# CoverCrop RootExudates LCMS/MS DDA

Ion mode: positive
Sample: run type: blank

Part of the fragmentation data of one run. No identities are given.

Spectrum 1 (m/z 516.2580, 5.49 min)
MZ & I \\
515.7692 & 5 \\
516.2280 & 8 \\
516.2819 & 999 \\

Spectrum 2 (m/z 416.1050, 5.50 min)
MZ & I \\
82.0779 & 265 \\
139.0825 & 277 \\
149.0168 & 247 \\
189.0594 & 194 \\
194.1985 & 230 \\
207.0723 & 406 \\
213.2075 & 194 \\
250.1572 & 230 \\
265.1041 & 999 \\
265.1189 & 218 \\
266.1130 & 477 \\
287.0691 & 330 \\
293.1075 & 235 \\
326.1610 & 230 \\
358.0923 & 447 \\
373.1964 & 265 \\
374.7143 & 194 \\
398.1724 & 277 \\

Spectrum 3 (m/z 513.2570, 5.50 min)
MZ & I \\
89.0597 & 619 \\
131.0739 & 110 \\
133.0878 & 999 \\
134.0918 & 193 \\
144.0773 & 917 \\
144.0844 & 204 \\
166.0862 & 321 \\
166.0933 & 304 \\
175.1057 & 129 \\
177.1138 & 371 \\
188.1064 & 373 \\
199.0967 & 103 \\
207.0641 & 234 \\
221.1431 & 260 \\
351.2226 & 131 \\
361.6900 & 151 \\
367.1494 & 129 \\
396.1918 & 232 \\

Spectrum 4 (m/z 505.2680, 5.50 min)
MZ & I \\
89.0599 & 577 \\
100.1142 & 135 \\
114.0986 & 153 \\
120.0912 & 141 \\
133.0867 & 913 \\
144.0802 & 196 \\
149.0302 & 146 \\
171.1230 & 159 \\
177.1157 & 263 \\
201.1039 & 113 \\
221.1413 & 285 \\
226.1963 & 138 \\
242.0638 & 175 \\
263.0616 & 123 \\
435.2204 & 162 \\
460.7178 & 116 \\
488.3458 & 169 \\
505.2668 & 999 \\

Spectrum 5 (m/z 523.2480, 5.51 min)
MZ & I \\
89.0612 & 460 \\
112.0781 & 314 \\
126.0348 & 662 \\
207.0583 & 415 \\
207.0990 & 314 \\
211.1410 & 393 \\
265.1144 & 738 \\
343.2692 & 337 \\
344.1782 & 572 \\
349.0997 & 359 \\
413.1617 & 326 \\
442.2268 & 640 \\
491.2469 & 326 \\
493.3538 & 337 \\
494.2634 & 651 \\
494.2898 & 427 \\
494.7715 & 999 \\
506.2709 & 471 \\

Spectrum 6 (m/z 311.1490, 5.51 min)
MZ & I \\
93.0706 & 25 \\
109.0977 & 25 \\
113.0171 & 249 \\
113.0237 & 100 \\
114.0250 & 34 \\
131.0924 & 21 \\
134.0970 & 26 \\
138.0942 & 50 \\
193.0845 & 33 \\
203.1527 & 26 \\
211.0905 & 999 \\
212.0936 & 54 \\
212.1046 & 42 \\
229.1030 & 531 \\
230.1154 & 35 \\
242.1078 & 23 \\
293.1708 & 58 \\

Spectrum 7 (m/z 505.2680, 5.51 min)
MZ & I \\
89.0602 & 432 \\
114.1027 & 119 \\
133.0887 & 624 \\
144.0723 & 116 \\
144.0826 & 215 \\
169.0711 & 109 \\
177.1138 & 554 \\
203.1677 & 99 \\
213.0970 & 136 \\
221.1367 & 268 \\
232.1377 & 354 \\
305.1666 & 127 \\
331.0930 & 136 \\
341.1777 & 131 \\
406.3232 & 107 \\
423.1504 & 107 \\
423.2072 & 136 \\
505.2661 & 999 \\

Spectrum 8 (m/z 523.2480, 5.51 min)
MZ & I \\
145.1060 & 444 \\
188.9199 & 320 \\
200.0944 & 462 \\
211.1301 & 267 \\
237.0564 & 284 \\
242.1473 & 276 \\
307.1507 & 436 \\
328.1250 & 276 \\
393.0999 & 267 \\
413.1185 & 293 \\
445.1120 & 311 \\
478.7549 & 293 \\
494.2563 & 316 \\
494.2779 & 999 \\
505.2833 & 418 \\
506.2275 & 507 \\
506.3209 & 498 \\
506.3414 & 347 \\

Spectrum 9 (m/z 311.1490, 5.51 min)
MZ & I \\
83.0884 & 31 \\
113.0174 & 199 \\
113.0255 & 49 \\
138.0922 & 131 \\
139.0796 & 37 \\
152.1085 & 69 \\
153.0517 & 31 \\
183.9745 & 34 \\
193.0779 & 61 \\
198.1585 & 43 \\
211.0911 & 999 \\
212.0981 & 101 \\
225.0885 & 28 \\
229.1006 & 441 \\
229.1106 & 121 \\
230.0952 & 48 \\
230.1058 & 47 \\
293.1629 & 36 \\

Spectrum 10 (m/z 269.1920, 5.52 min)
MZ & I \\
79.0551 & 138 \\
83.0832 & 73 \\
83.0903 & 145 \\
91.0534 & 38 \\
93.0707 & 42 \\
97.1028 & 59 \\
100.1112 & 105 \\
100.1173 & 88 \\
107.0865 & 144 \\
109.1043 & 56 \\
124.1135 & 653 \\
125.0920 & 70 \\
125.0994 & 85 \\
125.1091 & 45 \\
142.1245 & 40 \\
152.1077 & 999 \\
153.1120 & 34 \\
170.1182 & 48 \\

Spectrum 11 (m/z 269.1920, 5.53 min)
MZ & I \\
79.0547 & 62 \\
83.0809 & 76 \\
83.0876 & 126 \\
93.0706 & 65 \\
97.1014 & 40 \\
98.0964 & 38 \\
98.1048 & 44 \\
100.1127 & 267 \\
107.0877 & 275 \\
109.1000 & 64 \\
124.1121 & 726 \\
125.0963 & 146 \\
125.1135 & 61 \\
135.0792 & 113 \\
152.1069 & 999 \\
153.1123 & 150 \\
170.1198 & 73 \\
224.2032 & 101 \\

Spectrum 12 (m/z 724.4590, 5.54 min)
MZ & I \\
81.0736 & 74 \\
89.0554 & 92 \\
133.0857 & 708 \\
175.0905 & 105 \\
175.1009 & 163 \\
177.1132 & 478 \\
221.1420 & 145 \\
231.1533 & 78 \\
239.1488 & 72 \\
265.1766 & 93 \\
275.1927 & 176 \\
309.1954 & 77 \\
319.2174 & 81 \\
425.2848 & 149 \\
470.3111 & 92 \\
707.4418 & 999 \\
708.4536 & 455 \\
724.4577 & 75 \\

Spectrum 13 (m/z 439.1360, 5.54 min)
MZ & I \\
71.0146 & 44 \\
99.0068 & 41 \\
112.1172 & 113 \\
144.0640 & 51 \\
149.0262 & 999 \\
150.0276 & 66 \\
157.0504 & 319 \\
189.0550 & 231 \\
207.0644 & 807 \\
247.0993 & 106 \\
248.1069 & 60 \\
265.1061 & 186 \\
265.1517 & 62 \\
297.1363 & 39 \\
335.1209 & 61 \\
335.1751 & 43 \\
378.2221 & 76 \\
381.0536 & 46 \\

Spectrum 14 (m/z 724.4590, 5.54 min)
MZ & I \\
89.0629 & 152 \\
113.1006 & 131 \\
133.0812 & 292 \\
133.0880 & 232 \\
133.0953 & 238 \\
134.0954 & 115 \\
143.1158 & 98 \\
177.1131 & 396 \\
215.2157 & 80 \\
231.1584 & 330 \\
231.1672 & 255 \\
425.2825 & 91 \\
513.3469 & 193 \\
526.7566 & 88 \\
596.1262 & 85 \\
707.4481 & 999 \\
708.4322 & 124 \\
708.4660 & 216 \\

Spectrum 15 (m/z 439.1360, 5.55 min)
MZ & I \\
99.0110 & 172 \\
103.0257 & 122 \\
111.0427 & 116 \\
112.1153 & 102 \\
114.0981 & 90 \\
149.0209 & 898 \\
149.0310 & 484 \\
149.0393 & 190 \\
157.0496 & 481 \\
157.0576 & 94 \\
189.0513 & 179 \\
189.0594 & 233 \\
207.0643 & 999 \\
207.0751 & 249 \\
208.0732 & 133 \\
208.0861 & 91 \\
247.0991 & 104 \\
265.1051 & 132 \\

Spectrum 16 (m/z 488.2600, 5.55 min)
MZ & I \\
108.0887 & 254 \\
207.0693 & 366 \\
207.1485 & 246 \\
226.1514 & 307 \\
234.1039 & 461 \\
265.0731 & 207 \\
265.1186 & 300 \\
308.3101 & 231 \\
309.1717 & 307 \\
310.1555 & 215 \\
310.7439 & 999 \\
316.2361 & 254 \\
325.1462 & 223 \\
379.1355 & 530 \\
387.1938 & 254 \\
390.3554 & 238 \\
392.2831 & 231 \\
407.1686 & 303 \\

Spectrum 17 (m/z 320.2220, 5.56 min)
MZ & I \\
65.0398 & 146 \\
91.0527 & 438 \\
112.1198 & 108 \\
124.0750 & 143 \\
149.0679 & 181 \\
150.1299 & 251 \\
165.8745 & 261 \\
194.0496 & 115 \\
205.1153 & 129 \\
220.1135 & 209 \\
228.1986 & 999 \\
238.1137 & 137 \\
249.0361 & 136 \\
249.0483 & 341 \\
260.8941 & 111 \\
261.1198 & 188 \\
303.2122 & 122 \\
303.2599 & 247 \\

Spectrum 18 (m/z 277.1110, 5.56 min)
MZ & I \\
79.0523 & 88 \\
85.0343 & 131 \\
96.0441 & 549 \\
96.0540 & 128 \\
105.0694 & 128 \\
121.0897 & 88 \\
144.0048 & 102 \\
147.0980 & 111 \\
150.1277 & 105 \\
160.1115 & 142 \\
172.0701 & 140 \\
177.1424 & 102 \\
178.0862 & 161 \\
178.1203 & 999 \\
178.1330 & 329 \\
185.0473 & 134 \\
201.0472 & 454 \\
259.2164 & 219 \\

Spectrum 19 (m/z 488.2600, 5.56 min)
MZ & I \\
114.0878 & 420 \\
133.0822 & 599 \\
149.0212 & 370 \\
164.0623 & 449 \\
207.0697 & 500 \\
226.1783 & 340 \\
229.0960 & 999 \\
239.1221 & 340 \\
246.1232 & 389 \\
322.0571 & 439 \\
366.2693 & 340 \\
376.0996 & 340 \\
385.0396 & 789 \\
406.1274 & 510 \\
468.1143 & 420 \\
470.2766 & 389 \\
471.1758 & 350 \\
471.2374 & 379 \\

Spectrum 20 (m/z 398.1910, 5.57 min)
MZ & I \\
55.0578 & 999 \\
100.1063 & 428 \\
109.1108 & 661 \\
126.1357 & 428 \\
149.0267 & 558 \\
155.0878 & 649 \\
200.0822 & 402 \\
209.1341 & 376 \\
225.0905 & 778 \\
225.1136 & 376 \\
237.0158 & 428 \\
237.1601 & 597 \\
241.0089 & 895 \\
251.1533 & 558 \\
257.1793 & 739 \\
280.2024 & 610 \\
340.2571 & 428 \\
381.1095 & 376 \\

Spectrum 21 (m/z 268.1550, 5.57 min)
MZ & I \\
91.0485 & 79 \\
95.0919 & 133 \\
99.0477 & 111 \\
100.1157 & 150 \\
105.0331 & 75 \\
105.0773 & 102 \\
123.0838 & 999 \\
124.0803 & 100 \\
126.0582 & 54 \\
149.0245 & 260 \\
151.0720 & 229 \\
151.0808 & 99 \\
173.1063 & 81 \\
188.9907 & 63 \\
195.0775 & 117 \\
205.0369 & 68 \\
205.0738 & 81 \\
251.0837 & 100 \\

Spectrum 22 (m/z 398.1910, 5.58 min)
MZ & I \\
100.1182 & 543 \\
112.1171 & 304 \\
149.0250 & 999 \\
177.0299 & 358 \\
188.1490 & 456 \\
192.0727 & 315 \\
208.0628 & 304 \\
216.0206 & 337 \\
224.0906 & 413 \\
237.1048 & 304 \\
252.2020 & 326 \\
255.1535 & 337 \\
316.9851 & 326 \\
318.0727 & 315 \\
340.0748 & 478 \\
369.1349 & 738 \\
380.1044 & 369 \\
381.1689 & 391 \\

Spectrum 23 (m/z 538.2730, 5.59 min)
MZ & I \\
538.2949 & 999 \\

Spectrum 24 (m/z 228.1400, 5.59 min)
MZ & I \\
91.0543 & 72 \\
146.1030 & 44 \\
156.0823 & 40 \\
157.0954 & 48 \\
171.1074 & 421 \\
172.1115 & 114 \\
184.1143 & 163 \\
185.1197 & 266 \\
197.1246 & 50 \\
198.1331 & 77 \\
199.1333 & 147 \\
199.1414 & 174 \\
200.1435 & 77 \\
210.1350 & 63 \\
212.1453 & 821 \\
212.1570 & 144 \\
213.1516 & 999 \\
214.1557 & 109 \\

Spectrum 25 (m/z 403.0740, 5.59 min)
MZ & I \\
149.0233 & 999 \\
150.0260 & 52 \\
150.0366 & 48 \\
157.0477 & 39 \\
171.0081 & 346 \\
179.0318 & 105 \\
185.0619 & 33 \\
207.0669 & 838 \\
208.0777 & 39 \\
229.0481 & 816 \\
230.0485 & 46 \\
255.0805 & 37 \\
263.1606 & 122 \\
263.1718 & 46 \\
304.1801 & 30 \\
304.2009 & 47 \\
321.2180 & 63 \\
322.1955 & 35 \\

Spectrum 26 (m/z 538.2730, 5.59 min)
MZ & I \\
538.2946 & 999 \\

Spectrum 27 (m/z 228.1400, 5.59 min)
MZ & I \\
91.0566 & 23 \\
100.9326 & 38 \\
115.0519 & 22 \\
119.0879 & 26 \\
158.0973 & 23 \\
171.1066 & 272 \\
172.1065 & 51 \\
173.1163 & 31 \\
184.1161 & 67 \\
185.1189 & 83 \\
198.1175 & 34 \\
198.1363 & 91 \\
199.1264 & 35 \\
199.1377 & 96 \\
200.1454 & 34 \\
212.1441 & 531 \\
213.1511 & 999 \\
214.1582 & 52 \\

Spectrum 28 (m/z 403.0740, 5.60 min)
MZ & I \\
99.0085 & 55 \\
121.0277 & 29 \\
149.0244 & 999 \\
150.0251 & 30 \\
150.0311 & 41 \\
157.0513 & 42 \\
171.0057 & 374 \\
179.0290 & 68 \\
179.0385 & 33 \\
207.0661 & 751 \\
208.0665 & 61 \\
229.0488 & 922 \\
230.0483 & 31 \\
230.0619 & 50 \\
263.1650 & 62 \\
304.1743 & 34 \\
304.1884 & 23 \\
321.2169 & 28 \\

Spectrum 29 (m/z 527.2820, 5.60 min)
MZ & I \\
89.0597 & 687 \\
133.0857 & 999 \\
133.0949 & 322 \\
144.0762 & 757 \\
154.1632 & 311 \\
166.0814 & 163 \\
166.0913 & 247 \\
177.1071 & 372 \\
188.1101 & 605 \\
207.0656 & 230 \\
231.0474 & 173 \\
273.1092 & 251 \\
307.1546 & 156 \\
326.9491 & 193 \\
338.2446 & 177 \\
391.2247 & 160 \\
436.2176 & 230 \\
491.1435 & 506 \\

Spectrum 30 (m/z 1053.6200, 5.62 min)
MZ & I \\
325.1923 & 511 \\
403.0991 & 557 \\
418.1193 & 581 \\
429.2037 & 651 \\
612.2988 & 534 \\
845.9470 & 837 \\
868.6721 & 767 \\
894.2258 & 557 \\
963.8564 & 604 \\
993.2793 & 651 \\
1004.4282 & 999 \\
1015.7283 & 767 \\
1021.9335 & 511 \\
1036.8955 & 743 \\
1039.8547 & 976 \\
1043.0851 & 557 \\
1044.9954 & 557 \\
1045.0262 & 767 \\

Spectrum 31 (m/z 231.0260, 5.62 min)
MZ & I \\
150.1234 & 36 \\
151.0523 & 84 \\
151.0602 & 129 \\
152.0625 & 999 \\
153.0696 & 787 \\
154.0714 & 44 \\
159.1067 & 55 \\
166.0757 & 53 \\
168.0618 & 33 \\
185.0516 & 29 \\
189.1434 & 29 \\
203.0593 & 71 \\
215.0331 & 56 \\
216.0362 & 44 \\

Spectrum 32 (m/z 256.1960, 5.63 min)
MZ & I \\
55.0535 & 91 \\
57.0700 & 94 \\
83.0867 & 107 \\
95.0508 & 160 \\
112.1126 & 999 \\
112.1209 & 246 \\
113.1134 & 69 \\
116.9981 & 59 \\
126.0673 & 55 \\
127.1110 & 372 \\
127.1199 & 59 \\
128.0691 & 137 \\
150.0649 & 57 \\
181.0978 & 96 \\
196.0944 & 69 \\
200.1467 & 66 \\
212.1499 & 87 \\
238.1539 & 73 \\

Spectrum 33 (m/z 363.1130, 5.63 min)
MZ & I \\
99.0095 & 145 \\
149.0245 & 999 \\
157.0517 & 69 \\
157.0819 & 321 \\
158.0857 & 34 \\
173.1331 & 56 \\
189.0159 & 81 \\
207.0625 & 121 \\
207.0687 & 44 \\
211.1038 & 54 \\
247.0485 & 51 \\
247.0626 & 157 \\
305.1004 & 283 \\
305.1205 & 41 \\
306.1085 & 38 \\
322.1782 & 36 \\
328.2733 & 36 \\
346.2336 & 35 \\

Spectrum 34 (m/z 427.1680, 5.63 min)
MZ & I \\
112.1183 & 564 \\
127.0748 & 448 \\
171.1005 & 657 \\
173.1160 & 379 \\
183.0592 & 696 \\
197.0725 & 400 \\
197.0865 & 396 \\
200.1784 & 340 \\
206.0481 & 402 \\
211.0960 & 999 \\
245.1399 & 718 \\
253.0994 & 537 \\
267.1238 & 655 \\
267.1335 & 487 \\
279.1262 & 649 \\
299.6789 & 409 \\
346.1073 & 348 \\
409.2334 & 572 \\

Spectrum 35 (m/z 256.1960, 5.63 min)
MZ & I \\
67.0584 & 104 \\
83.0869 & 160 \\
91.0468 & 153 \\
91.0547 & 119 \\
94.9985 & 138 \\
106.0273 & 104 \\
109.0651 & 157 \\
109.1047 & 205 \\
112.1119 & 999 \\
112.1225 & 564 \\
127.1095 & 459 \\
127.1189 & 223 \\
155.0905 & 127 \\
157.1417 & 145 \\
161.1298 & 168 \\
167.0851 & 138 \\
196.1160 & 123 \\
209.1231 & 134 \\

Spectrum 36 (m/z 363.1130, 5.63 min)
MZ & I \\
99.0043 & 83 \\
99.0105 & 227 \\
119.0852 & 102 \\
149.0210 & 999 \\
149.0302 & 320 \\
150.0223 & 102 \\
150.0310 & 76 \\
157.0490 & 115 \\
157.0597 & 227 \\
157.0830 & 295 \\
157.0901 & 251 \\
177.1702 & 108 \\
189.0204 & 95 \\
207.0643 & 314 \\
247.0610 & 320 \\
305.0956 & 133 \\
305.1057 & 540 \\
325.1753 & 92 \\

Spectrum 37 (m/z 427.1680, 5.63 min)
MZ & I \\
112.1125 & 246 \\
130.0706 & 304 \\
171.0986 & 259 \\
171.1063 & 199 \\
183.0634 & 417 \\
198.1337 & 271 \\
211.0931 & 496 \\
239.0990 & 358 \\
245.1389 & 429 \\
267.1234 & 999 \\
344.2195 & 234 \\
345.1712 & 210 \\
345.1853 & 267 \\
346.1719 & 363 \\
346.1942 & 213 \\
361.9393 & 325 \\
367.1973 & 204 \\
397.1809 & 250 \\

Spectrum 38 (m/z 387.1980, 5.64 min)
MZ & I \\
97.1020 & 158 \\
112.1098 & 746 \\
143.0690 & 143 \\
154.9712 & 143 \\
201.0869 & 186 \\
208.7690 & 163 \\
221.1245 & 167 \\
229.0710 & 225 \\
261.1895 & 153 \\
288.1750 & 999 \\
305.1498 & 201 \\
313.2195 & 177 \\
321.1122 & 349 \\
345.1768 & 182 \\
346.1685 & 148 \\
347.1842 & 182 \\
349.1942 & 143 \\
359.2111 & 258 \\

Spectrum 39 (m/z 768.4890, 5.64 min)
MZ & I \\
89.0600 & 92 \\
99.0817 & 151 \\
113.1008 & 164 \\
133.0865 & 761 \\
143.1011 & 114 \\
157.1266 & 127 \\
177.1128 & 390 \\
187.1379 & 84 \\
221.1413 & 131 \\
232.1756 & 114 \\
319.2111 & 155 \\
513.3391 & 155 \\
708.4528 & 78 \\
748.0477 & 99 \\
751.4664 & 999 \\
752.4639 & 325 \\
752.4907 & 172 \\
768.4930 & 282 \\

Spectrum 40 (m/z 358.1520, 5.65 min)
MZ & I \\
132.0517 & 24 \\
203.0834 & 31 \\
230.1094 & 20 \\
258.0923 & 169 \\
276.1015 & 999 \\
277.1070 & 184 \\

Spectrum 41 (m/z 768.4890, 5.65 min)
MZ & I \\
89.0573 & 133 \\
99.0793 & 117 \\
133.0846 & 536 \\
177.1154 & 925 \\
178.1208 & 307 \\
187.1308 & 117 \\
252.0813 & 139 \\
275.1818 & 200 \\
362.2044 & 114 \\
469.2973 & 156 \\
481.2120 & 111 \\
513.3128 & 120 \\
582.6169 & 111 \\
601.3871 & 350 \\
733.3647 & 131 \\
751.4719 & 984 \\
752.4762 & 999 \\
768.4899 & 359 \\

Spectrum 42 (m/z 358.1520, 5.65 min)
MZ & I \\
203.0925 & 26 \\
258.0912 & 102 \\
258.1045 & 25 \\
276.1027 & 999 \\
277.1033 & 163 \\

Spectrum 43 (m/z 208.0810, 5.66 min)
MZ & I \\
84.9603 & 315 \\
152.0629 & 88 \\
165.0694 & 177 \\
166.0799 & 63 \\
191.0730 & 85 \\
192.0811 & 161 \\
193.0892 & 999 \\
194.0912 & 97 \\
206.0951 & 78 \\

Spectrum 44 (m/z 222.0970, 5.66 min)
MZ & I \\
165.0713 & 72 \\
166.0747 & 45 \\
191.0733 & 34 \\
192.0784 & 42 \\
205.0973 & 37 \\
206.0993 & 184 \\
207.1046 & 999 \\
208.1066 & 121 \\

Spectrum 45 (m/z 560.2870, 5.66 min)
MZ & I \\
558.7587 & 999 \\

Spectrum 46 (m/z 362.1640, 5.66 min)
MZ & I \\
98.0633 & 40 \\
121.0304 & 69 \\
121.0370 & 41 \\
134.0651 & 49 \\
135.1186 & 37 \\
149.0251 & 999 \\
180.0577 & 37 \\
207.0700 & 159 \\
229.1533 & 36 \\
249.2201 & 36 \\
263.1871 & 39 \\
280.0862 & 41 \\
305.1046 & 56 \\
308.2557 & 43 \\
321.1573 & 40 \\
326.2631 & 87 \\
344.2264 & 138 \\
362.1658 & 50 \\

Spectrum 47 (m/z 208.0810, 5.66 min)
MZ & I \\
84.9599 & 344 \\
152.0622 & 146 \\
165.0693 & 208 \\
166.0752 & 59 \\
191.0739 & 73 \\
192.0818 & 190 \\
193.0876 & 999 \\
194.0917 & 117 \\
206.0962 & 97 \\

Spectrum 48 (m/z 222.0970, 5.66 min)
MZ & I \\
165.0735 & 68 \\
166.0763 & 44 \\
206.0955 & 165 \\
207.1045 & 999 \\
208.1091 & 61 \\

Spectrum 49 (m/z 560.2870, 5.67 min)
MZ & I \\
560.3077 & 999 \\

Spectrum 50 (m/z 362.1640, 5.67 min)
MZ & I \\
98.0578 & 48 \\
99.0084 & 101 \\
114.0568 & 32 \\
121.0238 & 34 \\
149.0245 & 999 \\
157.0501 & 64 \\
161.0708 & 44 \\
169.0938 & 30 \\
207.0665 & 165 \\
207.0763 & 54 \\
275.1064 & 32 \\
280.2655 & 41 \\
291.2485 & 29 \\
308.2686 & 87 \\
319.2670 & 33 \\
344.2238 & 41 \\
344.2756 & 50 \\
345.1726 & 38 \\

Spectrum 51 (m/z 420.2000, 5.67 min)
MZ & I \\
127.0398 & 117 \\
133.0340 & 109 \\
149.0248 & 829 \\
149.0309 & 275 \\
189.0553 & 812 \\
191.0712 & 98 \\
203.9586 & 103 \\
207.0609 & 263 \\
207.0683 & 742 \\
231.1306 & 95 \\
232.0440 & 100 \\
247.0877 & 113 \\
247.0989 & 266 \\
277.0710 & 999 \\
335.1214 & 98 \\
338.2364 & 88 \\
379.2218 & 107 \\
420.1964 & 163 \\

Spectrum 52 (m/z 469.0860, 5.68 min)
MZ & I \\
149.0190 & 22 \\
149.0276 & 24 \\
193.0509 & 328 \\
194.0536 & 30 \\
215.1298 & 75 \\
237.0759 & 999 \\
238.0749 & 44 \\
238.0852 & 53 \\
321.0958 & 68 \\

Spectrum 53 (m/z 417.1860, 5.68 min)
MZ & I \\
83.0898 & 207 \\
89.0627 & 168 \\
100.1123 & 999 \\
111.1151 & 85 \\
111.1221 & 101 \\
121.1075 & 59 \\
154.0879 & 76 \\
210.1479 & 119 \\
238.1416 & 482 \\
261.1415 & 176 \\
305.1642 & 56 \\
318.0998 & 170 \\
337.2369 & 115 \\
337.2524 & 403 \\
338.2468 & 149 \\
393.2103 & 172 \\
395.2085 & 150 \\
399.2179 & 55 \\

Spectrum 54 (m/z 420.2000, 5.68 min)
MZ & I \\
111.0478 & 141 \\
127.0406 & 157 \\
133.0274 & 100 \\
149.0219 & 718 \\
149.0300 & 759 \\
189.0461 & 344 \\
189.0592 & 490 \\
189.0686 & 158 \\
207.0694 & 818 \\
229.0547 & 243 \\
233.0840 & 131 \\
247.0951 & 212 \\
247.1105 & 120 \\
265.1062 & 119 \\
273.1375 & 103 \\
277.0710 & 999 \\
339.1285 & 103 \\
362.1992 & 130 \\

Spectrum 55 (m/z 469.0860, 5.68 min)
MZ & I \\
149.0210 & 37 \\
193.0498 & 351 \\
215.1284 & 43 \\
237.0756 & 999 \\
238.0782 & 76 \\
238.0866 & 31 \\
321.0924 & 86 \\

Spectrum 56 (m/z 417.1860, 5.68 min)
MZ & I \\
83.0835 & 112 \\
89.0619 & 145 \\
100.1116 & 999 \\
111.1152 & 91 \\
210.1425 & 144 \\
210.1528 & 134 \\
238.1451 & 402 \\
290.1093 & 190 \\
305.1624 & 105 \\
318.0695 & 82 \\
318.0980 & 122 \\
319.1107 & 125 \\
337.2530 & 368 \\
349.1852 & 83 \\
373.6949 & 142 \\
393.2089 & 335 \\
395.2048 & 81 \\
417.1816 & 188 \\

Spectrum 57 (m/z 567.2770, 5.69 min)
MZ & I \\
135.1170 & 344 \\
215.0956 & 208 \\
281.0869 & 204 \\
282.2573 & 170 \\
290.0766 & 305 \\
353.1290 & 165 \\
460.9263 & 165 \\
467.3172 & 291 \\
469.1584 & 165 \\
478.1918 & 175 \\
479.1600 & 179 \\
493.1666 & 999 \\
506.2669 & 160 \\
527.2003 & 170 \\
532.0636 & 310 \\
538.2832 & 175 \\
538.7997 & 204 \\
539.2906 & 378 \\

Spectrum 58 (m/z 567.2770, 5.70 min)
MZ & I \\
97.0695 & 507 \\
141.1460 & 534 \\
207.0676 & 681 \\
210.1642 & 534 \\
221.0586 & 481 \\
270.1934 & 641 \\
423.7587 & 441 \\
424.3149 & 507 \\
448.2637 & 507 \\
486.2849 & 534 \\
493.1603 & 884 \\
493.1764 & 999 \\
523.1957 & 948 \\
523.2996 & 574 \\
538.2946 & 699 \\
538.8173 & 654 \\
539.2993 & 454 \\
550.1900 & 694 \\

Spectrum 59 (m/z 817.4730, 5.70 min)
MZ & I \\
327.1732 & 14 \\
329.1667 & 14 \\
410.0724 & 22 \\
426.1933 & 15 \\
443.1817 & 19 \\
467.2427 & 14 \\
504.1281 & 16 \\
628.7263 & 50 \\
630.1827 & 14 \\
702.4059 & 14 \\
716.1806 & 21 \\
718.2292 & 26 \\
732.7137 & 23 \\
737.2661 & 17 \\
756.3099 & 16 \\
800.3279 & 39 \\
800.4001 & 28 \\
817.4660 & 999 \\

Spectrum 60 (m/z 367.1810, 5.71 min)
MZ & I \\
83.0866 & 509 \\
83.0908 & 397 \\
88.0399 & 387 \\
105.0697 & 407 \\
109.0684 & 570 \\
109.1048 & 539 \\
112.1151 & 663 \\
125.0697 & 845 \\
164.0777 & 753 \\
237.1092 & 468 \\
242.1736 & 377 \\
254.1433 & 377 \\
321.1603 & 437 \\
321.1770 & 499 \\
323.2367 & 773 \\
349.2016 & 987 \\
350.1989 & 397 \\
367.1819 & 999 \\

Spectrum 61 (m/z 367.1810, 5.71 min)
MZ & I \\
124.0473 & 376 \\
142.9449 & 893 \\
148.1196 & 611 \\
162.1426 & 470 \\
175.0786 & 470 \\
204.1091 & 705 \\
226.1603 & 776 \\
228.0676 & 646 \\
233.0724 & 470 \\
249.1182 & 767 \\
252.0961 & 506 \\
252.1680 & 999 \\
256.1185 & 364 \\
269.0366 & 380 \\
277.1408 & 376 \\
279.1555 & 637 \\
321.2478 & 529 \\
327.1006 & 364 \\

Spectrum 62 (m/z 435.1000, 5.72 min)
MZ & I \\
149.0232 & 180 \\
171.0063 & 110 \\
207.0668 & 379 \\
208.0623 & 25 \\
208.0713 & 40 \\
229.0469 & 999 \\
230.0523 & 83 \\

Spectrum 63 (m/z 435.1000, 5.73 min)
MZ & I \\
149.0231 & 155 \\
171.0056 & 71 \\
171.0128 & 25 \\
207.0654 & 302 \\
208.0671 & 22 \\
229.0474 & 999 \\
230.0523 & 84 \\

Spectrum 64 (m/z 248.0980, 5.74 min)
MZ & I \\
55.0573 & 24 \\
79.0528 & 63 \\
105.0338 & 76 \\
121.0284 & 131 \\
123.0460 & 89 \\
148.0441 & 23 \\
149.0233 & 999 \\
150.0259 & 68 \\
166.0503 & 411 \\
167.0581 & 33 \\

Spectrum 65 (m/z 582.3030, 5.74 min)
MZ & I \\
582.2244 & 5 \\
582.2521 & 10 \\
582.3214 & 999 \\
582.3682 & 19 \\

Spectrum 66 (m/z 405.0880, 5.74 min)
MZ & I \\
125.1031 & 22 \\
149.0317 & 109 \\
150.0318 & 26 \\
189.0558 & 54 \\
190.0691 & 28 \\
207.0654 & 741 \\
229.0475 & 25 \\
265.1078 & 999 \\
266.1081 & 44 \\
266.1252 & 51 \\
305.1015 & 37 \\
324.1133 & 21 \\
347.1829 & 24 \\
389.1842 & 30 \\

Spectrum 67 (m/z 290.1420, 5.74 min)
MZ & I \\
96.9959 & 186 \\
112.9597 & 206 \\
121.0404 & 250 \\
125.1036 & 231 \\
131.0927 & 199 \\
134.0736 & 347 \\
150.0372 & 244 \\
163.0725 & 347 \\
166.0496 & 999 \\
182.0690 & 321 \\
193.0898 & 443 \\
194.1570 & 212 \\
203.0181 & 263 \\
208.1428 & 236 \\
212.0735 & 263 \\
213.1010 & 289 \\
249.1329 & 278 \\
272.2514 & 225 \\

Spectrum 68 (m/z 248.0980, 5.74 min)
MZ & I \\
79.0521 & 47 \\
79.0573 & 58 \\
83.0879 & 25 \\
105.0341 & 97 \\
121.0295 & 111 \\
123.0444 & 125 \\
149.0236 & 999 \\
150.0276 & 50 \\
166.0504 & 412 \\

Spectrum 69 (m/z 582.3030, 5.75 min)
MZ & I \\
582.3204 & 999 \\
582.3815 & 9 \\

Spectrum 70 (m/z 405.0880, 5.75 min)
MZ & I \\
149.0235 & 82 \\
149.0320 & 40 \\
189.0523 & 25 \\
189.0673 & 40 \\
207.0656 & 315 \\
265.1078 & 999 \\
266.1092 & 68 \\
266.1216 & 26 \\
305.1052 & 28 \\
360.2062 & 21 \\

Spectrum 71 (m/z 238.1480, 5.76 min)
MZ & I \\
69.0692 & 362 \\
83.0880 & 825 \\
86.1037 & 141 \\
91.0541 & 130 \\
93.0689 & 508 \\
95.0882 & 232 \\
110.0966 & 999 \\
111.0804 & 474 \\
128.1064 & 119 \\
138.0910 & 365 \\
139.0751 & 216 \\
209.1207 & 411 \\
210.1252 & 190 \\
222.1309 & 184 \\
222.1426 & 119 \\
223.1321 & 163 \\
223.1437 & 228 \\
224.1348 & 149 \\

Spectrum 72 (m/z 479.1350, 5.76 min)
MZ & I \\
149.0213 & 27 \\
149.0293 & 41 \\
207.0647 & 140 \\
215.0492 & 26 \\
229.0500 & 25 \\
265.1074 & 999 \\
266.1129 & 99 \\
337.1268 & 110 \\
381.1203 & 36 \\
421.1098 & 41 \\
435.1958 & 37 \\
435.2115 & 31 \\

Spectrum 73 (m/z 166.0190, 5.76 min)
MZ & I \\
65.0407 & 213 \\
75.0242 & 49 \\
77.0346 & 81 \\
79.0563 & 126 \\
84.9615 & 999 \\
102.0305 & 43 \\
103.0201 & 45 \\
105.0229 & 42 \\
109.0537 & 79 \\
110.0392 & 43 \\
120.0401 & 69 \\
121.0280 & 592 \\
121.0329 & 207 \\
139.0537 & 146 \\
141.0641 & 47 \\
148.0468 & 61 \\
149.0248 & 408 \\
149.0366 & 78 \\

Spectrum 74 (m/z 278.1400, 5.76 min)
MZ & I \\
134.0936 & 31 \\
136.1130 & 28 \\
152.1041 & 21 \\
161.1126 & 36 \\
162.0925 & 264 \\
164.1086 & 33 \\
173.0515 & 25 \\
179.1175 & 25 \\
201.0466 & 999 \\
243.1812 & 77 \\
243.1956 & 31 \\
261.1963 & 173 \\
